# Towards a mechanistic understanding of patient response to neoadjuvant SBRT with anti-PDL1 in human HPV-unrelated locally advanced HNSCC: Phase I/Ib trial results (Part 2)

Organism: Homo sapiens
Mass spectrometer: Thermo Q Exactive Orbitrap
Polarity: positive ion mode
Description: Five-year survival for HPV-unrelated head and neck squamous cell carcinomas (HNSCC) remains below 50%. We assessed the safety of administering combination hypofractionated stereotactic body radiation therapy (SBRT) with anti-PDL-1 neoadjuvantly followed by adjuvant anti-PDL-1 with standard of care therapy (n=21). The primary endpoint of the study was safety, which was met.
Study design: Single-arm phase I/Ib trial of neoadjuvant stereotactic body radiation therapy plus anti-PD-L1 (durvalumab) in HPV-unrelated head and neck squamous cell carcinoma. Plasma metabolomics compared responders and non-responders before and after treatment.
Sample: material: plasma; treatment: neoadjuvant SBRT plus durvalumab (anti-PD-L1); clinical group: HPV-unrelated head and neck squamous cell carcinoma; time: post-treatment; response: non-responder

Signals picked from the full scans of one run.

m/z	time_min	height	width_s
193.965	1.65	1.2e5	51
324.883	1.65	8.5e4	43
323.885	1.65	8.0e4	45
99.014	1.65	6.9e4	7
127.968	1.65	6.6e4	50
111.055	1.65	4.9e4	56
237.945	1.65	4.2e4	18
94.065	1.65	3.3e4	11
198.978	1.65	3.2e4	7
209.154	1.65	3.0e4	8
215.010	1.65	2.9e4	5
326.879	1.65	2.9e4	7
211.169	1.65	2.7e4	3
146.081	1.65	2.7e4	5
135.927	1.65	2.6e4	3
217.985	1.65	2.5e4	3
217.107	1.66	2.1e5	59
88.112	1.66	1.7e5	9
99.044	1.66	1.2e5	56
155.974	1.66	9.1e4	53
224.128	1.66	7.9e4	13
141.091	1.66	7.8e4	63
255.231	1.66	7.7e4	49
227.983	1.66	7.1e4	27
127.075	1.66	6.4e4	15
311.895	1.66	5.7e4	37
204.989	1.66	5.7e4	45
189.959	1.66	5.7e4	15
99.080	1.66	4.2e4	13
337.061	1.66	3.9e4	5
211.136	1.66	3.7e4	12
291.951	1.66	3.7e4	7
292.913	1.66	3.7e4	14
252.943	1.66	3.6e4	9
139.087	1.66	3.6e4	5
118.050	1.66	3.6e4	14
321.885	1.66	3.5e4	3
289.889	1.66	3.5e4	7
123.080	1.66	3.5e4	8
185.154	1.66	3.4e4	10
160.097	1.66	3.3e4	4
114.972	1.66	3.3e4	9
187.931	1.66	3.1e4	5
180.978	1.66	3.1e4	5
171.138	1.66	3.0e4	1
195.138	1.66	3.0e4	8
159.102	1.66	2.9e4	1
114.066	1.66	2.8e4	5
492.967	1.66	2.6e4	3
139.112	1.67	3.2e4	5
176.958	1.67	3.0e4	2
112.076	1.67	2.8e4	4
138.980	1.68	4.8e4	2
118.527	1.68	3.3e4	3
336.018	1.68	2.8e4	3
223.096	1.69	4.3e4	15
107.070	1.70	2.9e5	63
186.956	1.70	2.2e5	29
125.071	1.70	1.3e5	8
124.039	1.70	4.1e4	20
176.953	1.70	4.0e5	55
199.988	1.70	3.9e5	31
100.967	1.70	2.5e5	49
151.097	1.70	2.3e5	4
242.982	1.70	1.6e5	52
247.166	1.70	1.5e5	1
129.102	1.70	1.1e5	2
324.217	1.70	1.0e5	15
283.262	1.70	7.1e4	63
222.112	1.70	5.8e4	2
143.931	1.70	5.0e4	39
306.891	1.70	4.5e4	10
172.152	1.70	4.2e4	11
279.894	1.70	3.7e4	6
100.513	1.71	2.5e5	49
112.520	1.71	1.9e5	8
79.498	1.71	1.0e5	53
631.803	1.71	5.4e4	7
285.908	1.71	5.3e4	14
173.984	1.71	4.5e4	29
370.999	1.71	3.7e4	8
128.951	1.71	3.9e5	11
828.424	1.71	2.2e5	1
144.102	1.71	2.0e5	2
828.257	1.71	1.4e5	2
81.070	1.71	5.6e4	59
195.123	1.72	3.3e5	2
171.993	1.72	3.0e5	32
98.961	1.72	2.4e5	63
621.444	1.72	1.9e5	2
297.881	1.72	1.6e5	1
169.977	1.72	1.5e5	11
192.138	1.72	1.3e5	1
213.098	1.72	1.1e5	1
175.511	1.72	9.3e4	7
389.988	1.72	9.1e4	3
166.991	1.72	8.9e4	4
70.492	1.72	7.4e4	6
292.887	1.72	7.4e4	43
120.026	1.72	6.4e4	3
293.884	1.72	6.4e4	41
391.986	1.72	5.9e4	3
232.027	1.72	4.0e5	2
150.951	1.72	3.1e5	1
147.977	1.72	2.2e5	1
166.964	1.72	2.0e5	1
203.994	1.72	1.9e5	5
141.989	1.72	1.7e5	15
356.009	1.72	1.6e5	7
165.983	1.72	1.2e5	6
338.908	1.72	1.1e5	1
113.517	1.72	9.8e4	3
310.021	1.72	8.5e4	3
125.964	1.72	7.2e4	10
151.112	1.72	6.1e4	15
150.128	1.73	3.9e5	3
171.149	1.73	3.6e5	75
126.091	1.73	2.0e5	2
394.170	1.73	1.9e5	1
136.112	1.73	1.1e5	3
150.027	1.73	1.1e5	65
149.988	1.73	1.1e5	4
196.993	1.73	8.1e4	10
112.967	1.73	7.6e4	6
301.141	1.73	7.5e4	10
119.014	1.73	5.9e4	4
142.123	1.73	5.8e4	21
163.075	1.73	5.3e4	43
199.180	1.73	4.7e4	11
203.620	1.73	4.0e5	1
170.060	1.73	3.6e5	1
112.519	1.73	2.9e5	2
137.988	1.73	2.4e5	6
297.991	1.73	1.8e5	1
143.072	1.73	1.6e5	2
178.949	1.73	1.5e5	55
180.159	1.73	1.4e5	59
164.136	1.73	1.3e5	54
165.031	1.73	9.9e4	64
115.075	1.73	8.4e4	16
156.102	1.73	7.4e4	4
125.529	1.73	7.3e4	5
121.028	1.73	6.3e4	3
138.480	1.73	5.8e4	4
73.065	1.73	5.0e4	2
148.112	1.73	4.9e4	2
330.915	1.73	4.5e4	25
315.929	1.73	4.4e4	3
300.201	1.74	3.5e5	1
201.008	1.74	3.3e5	5
132.957	1.74	2.8e5	44
89.060	1.74	1.8e5	63
150.996	1.74	1.8e5	12
111.984	1.74	1.7e5	9
69.045	1.74	1.5e5	8
283.175	1.74	1.4e5	1
168.999	1.74	1.2e5	4
100.957	1.74	1.1e5	55
397.072	1.74	1.1e5	2
153.091	1.74	1.0e5	8
331.914	1.74	9.6e4	32
139.075	1.74	8.7e4	59
237.020	1.74	7.2e4	5
157.085	1.74	6.9e4	7
169.122	1.74	6.8e4	59
155.991	1.74	5.9e4	4
325.881	1.74	5.9e4	21
215.010	1.74	5.3e4	1
81.520	1.74	5.0e4	4
228.232	1.74	4.6e4	14
166.004	1.74	4.3e4	4
212.944	1.74	4.3e4	38
143.981	1.75	3.1e5	31
334.911	1.75	2.4e5	17
242.034	1.75	2.2e5	4
142.991	1.75	2.0e5	62
349.007	1.75	1.8e5	57
125.972	1.75	1.7e5	57
333.913	1.75	1.5e5	33
171.034	1.75	1.2e5	9
142.984	1.75	9.6e4	11
200.996	1.75	8.4e4	15
156.981	1.75	7.2e4	11
224.988	1.75	7.1e4	6
99.014	1.75	7.0e4	4
335.908	1.75	6.5e4	11
202.996	1.75	6.3e4	6
305.919	1.75	5.9e4	24
202.974	1.75	5.2e4	14
125.096	1.75	5.2e4	22
388.254	1.75	4.1e5	2
227.175	1.75	3.4e5	2
178.991	1.75	2.3e5	15
188.978	1.75	2.1e5	49
143.107	1.75	1.4e5	2
167.107	1.75	1.4e5	3
169.086	1.75	8.9e4	2
332.916	1.75	7.7e4	15
201.976	1.75	7.5e4	26
166.999	1.75	6.9e4	5
326.937	1.75	4.7e4	9
280.154	1.76	4.0e5	1
130.159	1.76	2.0e5	1
190.050	1.76	8.3e4	4
130.522	1.76	6.4e4	4
192.022	1.76	5.5e4	2
176.143	1.76	1.3e5	2
130.050	1.77	3.8e5	2
241.203	1.77	3.2e5	1
663.858	1.77	2.0e5	2
85.078	1.77	1.6e5	6
260.185	1.77	2.6e5	1
91.054	1.77	9.9e4	1
189.148	1.78	1.3e5	1
153.127	1.78	1.1e5	2
171.138	1.78	2.7e5	2
965.826	1.78	2.1e5	2
959.326	1.79	2.7e5	1
959.438	1.79	2.5e5	2
826.847	1.79	2.0e5	2
185.165	1.79	1.9e5	2
959.382	1.79	1.9e5	2
965.380	1.79	1.8e5	2
882.050	1.79	1.6e5	2
319.036	1.79	1.1e5	1
118.065	1.80	3.9e5	2
966.499	1.80	1.3e5	2
257.167	1.80	1.9e5	2
826.785	1.80	1.8e5	3
213.142	1.80	1.7e5	1
124.956	1.80	1.6e5	12
952.155	1.80	1.4e5	1
111.039	1.80	7.5e4	4
93.037	1.81	1.1e5	3
155.993	1.81	1.0e5	3
130.008	1.81	9.8e4	5
235.092	1.81	8.6e4	3
108.023	1.81	1.6e5	12
171.100	1.81	7.1e4	7
165.031	1.81	5.9e4	6
112.520	1.82	3.9e5	6
91.505	1.82	3.3e5	12
110.522	1.82	2.9e5	7
109.022	1.82	2.5e5	10
94.045	1.82	2.0e5	11
347.170	1.82	1.9e5	1
169.122	1.82	1.4e5	3
153.127	1.82	1.2e5	2
311.148	1.82	1.2e5	1
369.152	1.82	1.1e5	1
149.988	1.82	1.1e5	7
169.086	1.82	7.3e4	2
69.994	1.82	7.1e4	5
150.027	1.82	6.2e4	2
148.060	1.82	5.4e4	5
158.154	1.82	4.6e4	6
196.017	1.82	3.9e5	9
213.983	1.82	3.4e5	7
172.133	1.82	3.2e5	2
240.180	1.82	2.9e5	2
181.988	1.82	2.6e5	7
332.243	1.82	2.6e5	2
182.022	1.82	2.5e5	11
152.995	1.82	2.1e5	12
182.012	1.82	2.1e5	8
185.007	1.82	1.4e5	10
139.018	1.82	1.3e5	11
151.097	1.82	1.2e5	5
203.994	1.82	1.0e5	5
183.989	1.82	1.0e5	5
192.022	1.82	1.0e5	6
142.987	1.82	9.3e4	6
200.996	1.82	8.8e4	4
195.123	1.82	8.2e4	5
151.112	1.82	8.1e4	5
213.147	1.82	7.9e4	5
209.128	1.82	7.7e4	2
272.033	1.82	7.3e4	1
79.498	1.82	7.1e4	7
324.883	1.82	6.7e4	4
175.511	1.82	6.6e4	5
165.091	1.82	6.5e4	4
133.101	1.82	5.8e4	4
285.908	1.82	5.8e4	4
326.937	1.82	5.5e4	5
299.148	1.82	5.2e4	3
224.011	1.83	2.2e5	9
177.102	1.83	1.2e5	1
186.221	1.83	1.1e5	1
168.999	1.83	9.0e4	7
155.107	1.83	8.2e4	4
180.022	1.83	6.2e4	5
348.014	1.83	6.1e4	4
141.091	1.83	5.1e4	1
110.522	1.83	3.0e5	2
270.040	1.83	2.0e5	3
219.976	1.83	1.8e5	9
130.522	1.83	1.7e5	6
464.191	1.83	1.5e5	2
718.280	1.83	1.2e5	1
302.232	1.83	9.7e4	2
103.050	1.83	9.7e4	7
560.306	1.83	9.4e4	2
85.078	1.83	9.0e4	3
271.038	1.83	7.7e4	2
267.042	1.83	6.7e4	3
101.060	1.83	3.9e4	2
89.507	1.84	3.2e5	12
251.185	1.84	9.6e4	3
85.067	1.84	8.9e4	3
123.040	1.84	8.8e4	4
166.991	1.84	8.4e4	5
271.237	1.84	6.5e4	1
92.503	1.84	5.0e4	4
134.096	1.84	3.9e5	2
114.017	1.84	2.0e5	10
269.043	1.84	1.4e5	4
497.051	1.84	1.2e5	1
499.048	1.84	7.8e4	1
162.983	1.84	5.2e4	7
424.079	1.85	1.6e5	2
182.018	1.85	1.4e5	8
202.216	1.85	1.4e5	2
237.020	1.85	1.3e5	7
200.070	1.85	1.2e5	4
198.149	1.85	1.0e5	2
81.070	1.85	9.6e4	3
70.492	1.85	7.7e4	8
331.914	1.85	7.6e4	4
206.081	1.85	7.2e4	1
354.931	1.85	6.9e4	5
195.138	1.85	6.8e4	6
115.073	1.85	3.1e4	5
137.132	1.86	3.7e5	2
585.270	1.86	2.2e5	1
138.995	1.86	2.2e5	11
133.530	1.86	2.1e5	7
132.033	1.86	1.5e5	11
219.174	1.86	1.3e5	2
155.994	1.86	1.1e5	4
184.018	1.86	1.1e5	6
262.237	1.86	1.0e5	1
190.979	1.86	9.5e4	5
358.258	1.86	7.8e4	2
190.050	1.86	7.8e4	7
546.253	1.86	7.6e4	2
391.284	1.86	6.6e4	6
482.360	1.86	5.7e4	6
85.087	1.86	5.2e4	3
202.973	1.86	5.0e4	1
181.122	1.86	4.7e4	6
83.085	1.86	4.6e4	6
112.520	1.86	4.1e5	5
334.185	1.86	2.4e5	2
189.980	1.86	1.9e5	3
113.071	1.86	1.1e5	6
125.529	1.86	1.0e5	7
152.047	1.86	8.7e4	6
229.143	1.86	8.1e4	3
122.547	1.86	7.7e4	6
339.141	1.86	6.9e4	2
227.164	1.86	6.1e4	4
194.117	1.86	6.0e4	6
109.101	1.86	5.9e4	5
171.959	1.86	5.4e4	4
215.128	1.86	5.1e4	4
339.968	1.86	4.9e4	4
69.045	1.87	1.6e5	6
224.988	1.87	7.7e4	5
128.107	1.87	6.8e4	5
209.153	1.87	5.9e4	3
486.233	1.87	5.1e4	1
153.993	1.87	3.0e5	8
110.522	1.87	2.8e5	2
490.206	1.87	1.9e5	2
160.984	1.87	1.8e5	13
200.018	1.87	1.8e5	10
133.033	1.87	1.5e5	6
88.112	1.87	1.4e5	6
311.661	1.87	1.0e5	6
145.122	1.87	9.7e4	4
119.014	1.87	8.7e4	4
127.112	1.87	8.2e4	4
219.138	1.87	8.2e4	2
89.008	1.87	7.9e4	5
134.530	1.87	7.6e4	4
83.123	1.87	3.6e4	2
327.992	1.88	3.8e5	4
368.020	1.88	3.5e5	4
200.012	1.88	3.4e5	7
81.045	1.88	3.1e5	8
546.354	1.88	3.1e5	5
124.087	1.88	2.8e5	7
523.358	1.88	2.8e5	6
199.169	1.88	2.6e5	2
328.248	1.88	2.2e5	1
116.524	1.88	1.8e5	6
247.037	1.88	1.7e5	3
326.994	1.88	1.6e5	3
165.983	1.88	1.2e5	7
